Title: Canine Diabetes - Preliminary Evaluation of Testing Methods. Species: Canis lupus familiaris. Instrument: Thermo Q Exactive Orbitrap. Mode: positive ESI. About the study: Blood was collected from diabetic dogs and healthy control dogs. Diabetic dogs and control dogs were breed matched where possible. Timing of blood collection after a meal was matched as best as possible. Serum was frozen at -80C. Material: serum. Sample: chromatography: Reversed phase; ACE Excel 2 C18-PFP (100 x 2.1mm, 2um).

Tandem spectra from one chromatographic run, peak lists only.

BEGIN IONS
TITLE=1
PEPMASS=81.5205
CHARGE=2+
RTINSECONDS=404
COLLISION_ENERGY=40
56.9651 100
76.5151 55
67.5100 37
85.5206 14
71.0290 9
68.5265 4
59.5215 4
58.5049 4
END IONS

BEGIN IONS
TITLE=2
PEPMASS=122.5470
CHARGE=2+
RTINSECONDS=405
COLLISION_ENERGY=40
88.0231 100
79.0179 89
56.9650 86
67.5099 45
76.5152 44
58.5047 11
97.0285 8
70.0126 7
85.5206 6
88.5250 5
79.5196 3
END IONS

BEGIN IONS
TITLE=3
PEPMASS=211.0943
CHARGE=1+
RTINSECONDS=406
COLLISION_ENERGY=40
151.0393 100
56.9652 36
88.9528 32
123.0445 30
81.0341 24
59.9051 19
END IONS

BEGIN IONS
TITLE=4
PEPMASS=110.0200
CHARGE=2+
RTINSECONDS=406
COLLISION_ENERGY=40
87.0040 100
113.9635 27
96.0094 21
131.9740 20
56.9651 7
88.0232 6
76.5151 6
72.9372 5
87.5057 5
79.0180 5
97.0094 5
77.9987 4
67.5101 4
90.9478 3
86.0064 3
END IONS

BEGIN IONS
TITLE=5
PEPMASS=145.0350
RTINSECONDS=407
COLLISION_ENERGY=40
122.0191 100
84.9597 38
97.0077 30
102.9704 10
78.9970 7
56.9651 7
120.9810 6
99.0032 5
100.1118 4
121.9660 4
END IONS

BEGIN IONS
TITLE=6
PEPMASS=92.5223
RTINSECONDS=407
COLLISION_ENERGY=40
60.9580 100
56.9650 14
90.0195 14
58.9610 7
81.0141 7
57.0340 5
71.0295 4
68.0177 4
60.0190 3
END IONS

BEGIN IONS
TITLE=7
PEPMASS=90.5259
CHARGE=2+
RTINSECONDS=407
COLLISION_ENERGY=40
56.9651 100
76.5151 53
67.5100 42
85.5205 11
79.0180 11
88.0232 9
58.5049 8
END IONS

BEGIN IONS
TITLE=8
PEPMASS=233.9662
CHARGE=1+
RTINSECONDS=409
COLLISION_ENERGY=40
84.9597 100
58.0655 31
74.0602 31
END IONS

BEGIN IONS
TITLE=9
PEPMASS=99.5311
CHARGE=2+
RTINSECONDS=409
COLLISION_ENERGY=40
56.9651 100
76.5151 60
67.5100 40
87.0040 35
79.0178 25
85.5207 23
88.0231 23
113.9633 19
131.9741 12
96.0092 9
58.5049 8
88.0040 8
97.0096 8
86.0180 6
115.9642 4
77.0129 3
END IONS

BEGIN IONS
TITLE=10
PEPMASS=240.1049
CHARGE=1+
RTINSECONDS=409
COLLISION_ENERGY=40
68.0009 100
205.0411 97
71.0285 94
85.1017 85
143.9543 84
141.8542 81
58.0652 78
END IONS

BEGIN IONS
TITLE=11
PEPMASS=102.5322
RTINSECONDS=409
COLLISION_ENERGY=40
56.9651 100
88.0232 32
79.0177 24
97.0284 4
END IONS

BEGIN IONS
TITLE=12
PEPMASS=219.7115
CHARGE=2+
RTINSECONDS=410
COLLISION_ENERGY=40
58.0655 100
140.1432 26
190.9624 21
172.9521 14
299.2814 6
256.2758 5
118.0864 4
56.9650 4
110.2399 4
137.9059 4
154.9419 4
98.7332 3
55.5027 3
96.3976 3
END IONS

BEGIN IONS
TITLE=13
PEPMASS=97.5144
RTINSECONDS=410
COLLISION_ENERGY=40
87.0040 100
56.9651 37
96.0094 25
72.9370 17
86.0065 12
90.9480 12
56.0497 10
77.9986 4
END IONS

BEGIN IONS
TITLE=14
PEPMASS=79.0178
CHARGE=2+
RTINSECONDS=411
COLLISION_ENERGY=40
56.9651 100
76.5151 46
67.5101 35
85.5205 9
58.5048 5
END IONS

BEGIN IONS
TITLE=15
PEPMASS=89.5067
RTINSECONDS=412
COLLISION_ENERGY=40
56.9651 100
79.0177 8
87.0040 6
END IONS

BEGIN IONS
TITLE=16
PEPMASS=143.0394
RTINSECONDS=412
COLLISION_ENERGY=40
84.9597 100
88.0232 37
120.0235 28
79.0179 25
102.9704 24
56.9651 22
97.0078 20
120.9807 14
78.9970 4
97.0286 3
END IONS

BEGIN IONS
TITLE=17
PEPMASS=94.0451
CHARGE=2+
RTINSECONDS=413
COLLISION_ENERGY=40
71.0291 100
80.0343 44
59.5213 22
71.5297 14
68.5265 14
72.0280 7
80.5350 7
100.0243 4
82.5372 4
62.0239 4
81.0332 3
50.5161 3
END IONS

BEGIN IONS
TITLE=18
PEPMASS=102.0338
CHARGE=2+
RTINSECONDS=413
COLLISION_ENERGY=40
56.9651 100
76.5152 52
67.5100 43
88.0231 34
79.0179 24
58.5048 9
85.5206 6
97.0285 4
END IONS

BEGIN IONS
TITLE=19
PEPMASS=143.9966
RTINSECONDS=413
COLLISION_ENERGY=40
84.9597 100
122.0191 64
102.9704 28
97.0077 25
56.9651 17
120.0235 14
120.9806 13
88.0231 9
79.0179 9
78.9970 6
121.9661 3
END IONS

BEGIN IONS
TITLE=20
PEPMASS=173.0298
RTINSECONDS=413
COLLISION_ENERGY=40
122.0191 100
150.0142 73
99.0032 42
90.9033 34
148.9769 33
149.9406 25
125.9608 20
71.9295 14
97.0078 14
107.9504 14
89.9398 7
90.9477 4
72.9372 4
132.0035 4
130.9663 4
131.9295 4
END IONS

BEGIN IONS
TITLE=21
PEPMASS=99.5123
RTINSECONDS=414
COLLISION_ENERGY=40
56.9651 100
88.0232 31
87.0041 27
79.0178 24
97.0095 8
96.0092 5
72.9370 4
83.0128 3
END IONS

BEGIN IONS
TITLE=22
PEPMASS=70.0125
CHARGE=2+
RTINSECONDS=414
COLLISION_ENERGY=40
56.9651 100
76.5151 49
67.5100 21
54.8195 11
119.4512 11
END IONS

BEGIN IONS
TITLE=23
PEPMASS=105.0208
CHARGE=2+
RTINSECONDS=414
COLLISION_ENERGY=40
60.9580 100
78.5117 58
69.5064 30
56.9651 28
81.0145 24
90.0198 17
58.0656 8
87.5170 8
84.9597 8
76.5153 8
60.0446 6
64.9549 5
61.0398 5
71.5050 5
99.0246 5
187.4847 4
88.0229 3
102.9700 3
END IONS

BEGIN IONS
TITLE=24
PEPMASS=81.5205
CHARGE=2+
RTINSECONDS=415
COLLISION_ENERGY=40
56.9651 100
76.5153 54
67.5099 46
85.5206 10
71.0291 9
59.5213 5
58.5049 4
END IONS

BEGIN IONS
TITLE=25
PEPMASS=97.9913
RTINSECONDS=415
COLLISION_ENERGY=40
87.0039 100
96.0094 19
56.9651 18
72.9371 14
90.9475 12
56.0498 6
77.9986 5
86.0065 5
END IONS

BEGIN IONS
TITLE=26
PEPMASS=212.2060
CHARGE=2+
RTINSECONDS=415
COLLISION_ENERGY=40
58.0654 100
284.2683 20
140.1434 17
84.9597 12
123.1165 9
88.9527 8
310.2861 4
212.2069 3
END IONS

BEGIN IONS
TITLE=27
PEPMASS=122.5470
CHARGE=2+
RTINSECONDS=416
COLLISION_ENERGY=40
88.0232 100
56.9651 93
79.0179 88
76.5151 47
67.5100 45
58.5048 9
97.0285 9
70.0126 8
85.5204 5
88.5249 4
79.5198 4
90.5258 3
END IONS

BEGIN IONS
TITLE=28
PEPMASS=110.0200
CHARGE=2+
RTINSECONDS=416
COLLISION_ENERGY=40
87.0040 100
113.9634 27
96.0094 27
131.9740 22
88.0231 6
56.9651 6
76.5151 5
87.5055 5
72.9371 4
97.0095 4
90.9477 4
79.0178 4
77.9986 3
85.5206 3
67.5100 3
END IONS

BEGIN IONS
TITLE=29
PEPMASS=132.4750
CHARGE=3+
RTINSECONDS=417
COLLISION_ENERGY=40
97.0096 100
76.5151 76
98.0074 74
88.0042 57
88.0231 49
72.9371 46
86.0963 45
89.0021 44
56.9650 43
77.0126 39
122.0191 35
90.9477 32
85.5204 32
88.5207 28
86.0181 26
58.0655 24
99.0030 24
97.0282 19
END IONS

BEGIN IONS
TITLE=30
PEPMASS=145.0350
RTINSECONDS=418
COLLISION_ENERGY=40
122.0191 100
84.9597 36
97.0077 29
102.9701 9
78.9970 7
56.9651 7
120.9809 6
99.0033 5
121.9659 5
62.9292 3
END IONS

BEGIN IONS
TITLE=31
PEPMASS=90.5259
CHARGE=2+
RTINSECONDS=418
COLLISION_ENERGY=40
56.9651 100
76.5151 57
67.5100 42
88.0231 13
79.0179 7
58.5050 7
85.5204 7
END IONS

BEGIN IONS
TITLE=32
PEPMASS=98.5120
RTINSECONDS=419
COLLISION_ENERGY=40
87.0040 100
56.9651 78
96.0091 28
72.9372 23
88.0232 17
90.9476 13
79.0179 12
97.0095 7
END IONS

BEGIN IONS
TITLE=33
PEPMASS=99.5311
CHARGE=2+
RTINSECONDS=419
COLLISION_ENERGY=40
56.9651 100
76.5151 65
67.5100 42
88.0231 32
87.0040 26
85.5203 23
113.9632 20
79.0179 20
131.9742 12
96.0091 10
97.0096 9
58.5047 6
97.0283 4
72.9372 4
115.9643 3
90.9473 3
85.3846 3
END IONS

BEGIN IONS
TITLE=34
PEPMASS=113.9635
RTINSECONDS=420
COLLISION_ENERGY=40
71.0291 100
80.0344 69
91.0573 34
72.9370 27
90.9477 23
108.9579 9
69.0699 4
60.9580 4
91.0005 4
68.0496 4
86.0600 4
67.0544 4
90.0195 3
96.0810 3
73.0466 3
END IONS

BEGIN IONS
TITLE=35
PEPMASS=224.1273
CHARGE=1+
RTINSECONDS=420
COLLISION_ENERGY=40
113.9633 100
131.9741 77
159.9690 77
155.9750 28
132.9587 27
224.1276 26
177.9565 23
92.0762 20
56.9423 17
145.0880 15
72.9372 13
190.2172 13
END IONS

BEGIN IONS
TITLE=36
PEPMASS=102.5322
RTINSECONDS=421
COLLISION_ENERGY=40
56.9651 100
88.0232 33
79.0179 23
97.0286 4
END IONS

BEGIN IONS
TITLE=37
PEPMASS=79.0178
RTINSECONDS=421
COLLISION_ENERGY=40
56.9651 100
76.5151 44
67.5100 37
58.5049 5
END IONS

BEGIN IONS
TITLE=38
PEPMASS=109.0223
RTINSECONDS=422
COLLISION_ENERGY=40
87.0040 100
96.0095 24
86.0065 10
77.9986 5
72.9370 4
90.9475 4
END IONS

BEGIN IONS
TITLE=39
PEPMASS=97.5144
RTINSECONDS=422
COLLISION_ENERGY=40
87.0040 100
56.9651 41
56.0499 22
96.0094 21
72.9372 15
90.9477 12
86.0066 10
END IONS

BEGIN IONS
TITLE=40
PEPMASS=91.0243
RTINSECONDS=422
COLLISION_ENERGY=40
56.9651 100
88.0231 10
79.0176 6
END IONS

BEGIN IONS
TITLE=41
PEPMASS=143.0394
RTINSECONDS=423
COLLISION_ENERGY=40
84.9597 100
120.0235 33
56.9651 26
97.0078 24
102.9704 23
88.0232 20
79.0177 15
120.9808 12
78.9970 5
END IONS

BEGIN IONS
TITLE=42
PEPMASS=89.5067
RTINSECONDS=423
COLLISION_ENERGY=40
56.9651 100
79.0179 9
87.0040 6
END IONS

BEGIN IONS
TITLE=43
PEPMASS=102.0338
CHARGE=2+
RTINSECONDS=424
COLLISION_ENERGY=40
56.9651 100
76.5152 51
67.5100 43
88.0231 39
79.0179 29
58.5049 9
85.5206 7
97.0286 3
60.0448 3
END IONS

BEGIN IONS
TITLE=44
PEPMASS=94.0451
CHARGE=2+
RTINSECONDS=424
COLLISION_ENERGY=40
71.0291 100
80.0344 42
59.5213 19
71.5297 14
68.5265 13
72.0279 8
80.5349 5
81.0332 4
100.0244 3
62.0240 3
50.5161 3
118.0348 3
END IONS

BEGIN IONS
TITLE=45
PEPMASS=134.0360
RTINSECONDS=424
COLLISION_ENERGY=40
56.9653 100
55.0546 16
73.0647 15
END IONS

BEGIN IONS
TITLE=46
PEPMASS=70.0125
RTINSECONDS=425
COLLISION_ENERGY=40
56.9651 100
67.5100 20
END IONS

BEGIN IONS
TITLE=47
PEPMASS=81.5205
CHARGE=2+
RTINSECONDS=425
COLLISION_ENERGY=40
56.9651 100
76.5151 57
67.5100 38
85.5206 11
71.0293 10
58.5049 6
END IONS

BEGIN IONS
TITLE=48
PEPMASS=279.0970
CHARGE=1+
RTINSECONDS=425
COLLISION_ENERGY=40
172.7368 100
92.9212 97
69.6822 96
60.6112 96
159.4559 94
195.6202 94
144.9124 90
243.3927 90
179.4268 90
76.8240 87
END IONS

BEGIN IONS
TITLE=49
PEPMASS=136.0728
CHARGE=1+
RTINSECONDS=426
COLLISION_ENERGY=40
136.0759 100
91.0540 73
56.9651 70
END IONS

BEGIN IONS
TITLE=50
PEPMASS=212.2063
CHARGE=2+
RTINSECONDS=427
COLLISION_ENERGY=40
58.0654 100
84.9594 25
284.2690 22
88.9524 19
140.1438 7
83.7495 6
246.2132 6
83.8207 5
123.5340 5
143.9964 5
174.4256 5
86.1235 5
106.9626 5
89.6622 5
END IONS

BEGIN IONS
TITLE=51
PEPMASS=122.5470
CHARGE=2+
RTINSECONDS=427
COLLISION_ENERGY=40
88.0232 100
56.9651 87
79.0179 81
76.5151 44
67.5100 41
58.5048 8
97.0286 7
70.0126 6
85.5204 6
88.5251 4
99.5310 4
90.5260 3
79.5198 3
END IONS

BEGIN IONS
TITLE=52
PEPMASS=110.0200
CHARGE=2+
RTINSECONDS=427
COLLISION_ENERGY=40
87.0040 100
113.9635 29
96.0095 23
131.9740 21
76.5152 6
56.9651 6
77.9989 5
87.5057 5
88.0231 4
72.9371 4
97.0095 4
90.9476 3
67.5101 3
END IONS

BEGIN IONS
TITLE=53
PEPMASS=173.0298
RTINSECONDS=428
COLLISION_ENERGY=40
122.0191 100
150.0144 75
148.9768 37
99.0032 36
90.9034 25
149.9400 18
125.9611 17
71.9294 16
89.9398 14
107.9504 12
97.0078 10
60.0446 9
72.9372 9
84.0809 5
74.0237 4
130.0863 4
113.0591 4
132.0035 3
END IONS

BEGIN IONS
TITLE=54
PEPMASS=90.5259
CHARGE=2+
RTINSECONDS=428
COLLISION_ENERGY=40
56.9651 100
76.5151 56
67.5101 40
85.5204 12
88.0231 11
79.0178 9
58.5049 7
END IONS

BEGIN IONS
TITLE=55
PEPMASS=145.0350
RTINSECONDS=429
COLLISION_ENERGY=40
122.0191 100
84.9597 31
97.0077 27
102.9704 8
121.9662 8
78.9970 6
56.9652 5
120.9804 4
99.0033 4
62.9293 4
END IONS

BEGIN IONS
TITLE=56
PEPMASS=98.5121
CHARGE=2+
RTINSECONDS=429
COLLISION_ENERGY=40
87.0040 100
56.9651 67
113.9634 56
131.9741 44
96.0095 35
76.5150 34
67.5100 23
88.0232 18
72.9369 17
85.5204 12
108.9581 10
79.0177 9
90.9477 9
115.9642 4
77.9987 4
116.9955 4
87.5050 4
END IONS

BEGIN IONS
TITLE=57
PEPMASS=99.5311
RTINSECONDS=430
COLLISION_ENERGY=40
56.9651 100
88.0232 36
87.0042 27
79.0180 16
77.0130 6
72.9372 5
96.0092 5
86.0186 4
97.0099 3
63.0117 3
83.0126 3
END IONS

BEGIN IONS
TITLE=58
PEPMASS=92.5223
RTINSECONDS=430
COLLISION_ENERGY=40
60.9580 100
90.0196 10
56.9651 8
58.9609 7
END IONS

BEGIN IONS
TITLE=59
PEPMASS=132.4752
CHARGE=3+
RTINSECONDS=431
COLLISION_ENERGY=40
97.0096 100
98.0072 81
88.0043 62
85.5205 57
76.5151 54
77.0127 50
89.0021 48
86.0179 44
88.0232 41
56.9650 37
122.0192 36
86.0965 34
97.0285 30
72.9372 28
99.5121 22
115.9638 20
99.0033 20
90.9480 18
END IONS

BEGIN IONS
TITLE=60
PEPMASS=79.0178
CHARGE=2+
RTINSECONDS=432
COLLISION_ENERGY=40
56.9651 100
76.5151 56
67.5100 37
85.5207 9
88.0232 5
58.5049 5
60.0448 5
END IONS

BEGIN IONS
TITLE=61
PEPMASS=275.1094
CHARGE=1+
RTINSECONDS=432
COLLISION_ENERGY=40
275.1089 100
84.9595 45
92.0770 26
126.8582 22
END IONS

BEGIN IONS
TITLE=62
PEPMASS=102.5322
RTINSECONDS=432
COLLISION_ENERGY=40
56.9651 100
88.0231 33
79.0179 23
97.0286 3
END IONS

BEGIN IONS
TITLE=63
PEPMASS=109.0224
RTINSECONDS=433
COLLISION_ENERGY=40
87.0040 100
96.0094 25
86.0065 11
77.9986 6
72.9371 5
90.9475 4
END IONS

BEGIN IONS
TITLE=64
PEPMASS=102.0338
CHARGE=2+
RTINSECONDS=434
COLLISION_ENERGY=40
56.9651 100
76.5152 53
67.5100 46
88.0231 39
79.0179 23
58.5048 9
85.5207 6
97.0284 4
END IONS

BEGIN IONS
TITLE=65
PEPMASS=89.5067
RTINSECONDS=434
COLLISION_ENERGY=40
56.9651 100
79.0179 10
87.0039 6
END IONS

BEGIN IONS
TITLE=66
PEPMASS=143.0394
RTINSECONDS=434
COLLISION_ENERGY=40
84.9597 100
88.0231 54
79.0180 40
120.0235 36
56.9651 35
102.9703 28
97.0077 28
120.9806 12
97.0285 4
78.9970 4
END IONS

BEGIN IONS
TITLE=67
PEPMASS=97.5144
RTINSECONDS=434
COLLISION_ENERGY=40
87.0040 100
56.9651 50
56.0498 41
96.0093 33
86.0062 15
72.9370 14
90.9475 13
57.0451 5
88.9521 4
77.9987 4
END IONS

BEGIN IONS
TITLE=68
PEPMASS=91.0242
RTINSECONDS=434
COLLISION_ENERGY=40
56.9651 100
88.0234 6
79.0177 5
END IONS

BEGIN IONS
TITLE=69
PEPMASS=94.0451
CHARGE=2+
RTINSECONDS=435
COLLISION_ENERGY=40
71.0291 100
80.0344 52
59.5214 21
68.5265 17
71.5298 13
80.5350 7
72.0280 6
100.0242 5
81.0332 5
82.5370 4
118.0352 4
62.0239 4
60.0218 3
50.5161 3
END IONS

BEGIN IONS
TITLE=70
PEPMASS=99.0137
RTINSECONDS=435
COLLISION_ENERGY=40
56.9651 100
87.0041 45
79.0176 25
88.0231 20
96.0094 14
72.9372 7
88.0044 6
90.9476 5
82.0725 3
END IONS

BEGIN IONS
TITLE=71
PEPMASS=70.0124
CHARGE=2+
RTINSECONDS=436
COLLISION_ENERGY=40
56.9651 100
76.5153 53
67.5101 52
58.5047 20
79.8953 18
123.0523 17
85.1039 16
122.5837 16
58.3751 15
85.5924 15
93.0636 15
83.4197 14
END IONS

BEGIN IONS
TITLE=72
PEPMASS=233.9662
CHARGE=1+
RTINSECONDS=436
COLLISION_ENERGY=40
84.9597 100
105.1411 43
185.2288 42
217.9202 39
END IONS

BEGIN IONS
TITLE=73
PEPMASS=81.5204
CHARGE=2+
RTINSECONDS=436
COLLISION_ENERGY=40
56.9651 100
76.5151 60
67.5100 31
58.5049 5
71.0293 4
END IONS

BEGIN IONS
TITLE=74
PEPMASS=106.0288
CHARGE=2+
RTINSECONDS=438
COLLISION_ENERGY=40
64.9549 100
71.5050 58
80.5102 46
56.9653 46
83.0129 40
92.0179 39
92.0820 27
65.0122 23
142.4717 23
57.5807 23
161.7590 23
58.0653 21
END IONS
